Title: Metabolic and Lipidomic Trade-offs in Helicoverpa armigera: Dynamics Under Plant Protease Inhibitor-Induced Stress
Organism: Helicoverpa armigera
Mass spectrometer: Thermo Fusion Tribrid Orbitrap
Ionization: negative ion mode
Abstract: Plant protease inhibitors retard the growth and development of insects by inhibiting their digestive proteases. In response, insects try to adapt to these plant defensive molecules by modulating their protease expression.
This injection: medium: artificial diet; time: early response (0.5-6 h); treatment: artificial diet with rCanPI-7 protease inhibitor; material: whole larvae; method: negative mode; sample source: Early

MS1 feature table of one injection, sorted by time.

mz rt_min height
437.063 3.92 1.1e4
1110.245 3.92 1.1e4
1016.176 3.92 9.7e3
437.327 3.92 9.2e3
337.199 3.95 2.1e4
948.189 3.95 9.1e3
524.299 3.98 2.5e4
1022.194 3.98 1.2e4
553.315 4.01 2.4e4
581.369 4.04 3.4e4
631.331 4.04 2.6e4
397.307 4.04 1.9e4
473.327 4.04 1.8e4
457.281 4.04 1.3e4
519.252 4.09 9.2e4
707.437 4.09 1.3e4
429.285 4.09 1.1e4
226.966 4.09 9.2e3
546.271 4.12 9.2e3
356.280 4.12 8.9e3
351.127 4.15 1.3e4
362.714 4.18 2.2e4
653.427 4.18 1.5e4
304.914 4.18 1.3e4
580.362 4.21 1.9e4
583.342 4.21 1.5e4
573.311 4.21 1.4e4
414.301 4.21 1.1e4
466.294 4.24 4.4e4
492.309 4.27 2.2e4
418.296 4.27 9.8e3
595.319 4.30 1.9e4
436.192 4.33 4.0e4
312.254 4.33 2.9e4
453.195 4.33 2.9e4
452.187 4.33 2.6e4
541.204 4.33 1.8e4
839.559 4.33 1.3e4
474.286 4.33 1.2e4
596.334 4.33 1.0e4
462.299 4.36 5.3e4
498.192 4.36 5.1e4
360.714 4.36 2.4e4
666.842 4.36 2.1e4
488.163 4.36 1.8e4
566.179 4.36 1.8e4
508.876 4.39 2.2e4
409.275 4.39 1.0e4
592.836 4.39 9.2e3
452.872 4.41 1.0e4
395.259 4.44 1.2e4
226.966 4.44 1.0e4
471.348 4.47 4.4e4
410.273 4.47 3.2e4
712.838 4.47 1.7e4
655.421 4.47 9.7e3
383.316 4.47 9.0e3
464.314 4.49 2.7e4
780.826 4.49 1.1e4
341.269 4.49 1.0e4
844.802 4.49 1.0e4
588.825 4.49 9.1e3
301.217 4.52 2.3e4
382.296 4.52 1.1e4
725.427 4.52 1.0e4
621.401 4.52 1.0e4
727.443 4.55 3.1e4
270.779 4.55 1.1e4
598.854 4.57 3.0e4
644.851 4.57 2.3e4
763.419 4.57 2.0e4
773.448 4.60 6.2e4
390.301 4.60 2.0e4
489.307 4.60 1.3e4
504.864 4.62 3.3e4
576.864 4.62 2.4e4
444.312 4.62 1.9e4
533.326 4.62 1.3e4
384.862 4.62 1.0e4
492.898 4.62 9.3e3
523.297 4.62 9.3e3
396.891 4.65 2.1e4
887.425 4.65 1.0e4
298.887 4.65 9.5e3
422.140 4.68 7.1e4
473.282 4.68 2.5e4
653.426 4.68 1.7e4
403.145 4.68 9.7e3
609.401 4.68 9.6e3
345.204 4.68 9.2e3
338.270 4.71 9.2e4
394.891 4.71 4.0e4
406.145 4.71 3.4e4
378.151 4.71 3.0e4
447.307 4.71 2.4e4
393.137 4.71 1.4e4
654.360 4.71 1.1e4
336.249 4.71 1.1e4
334.252 4.74 2.2e4
344.280 4.74 1.5e4
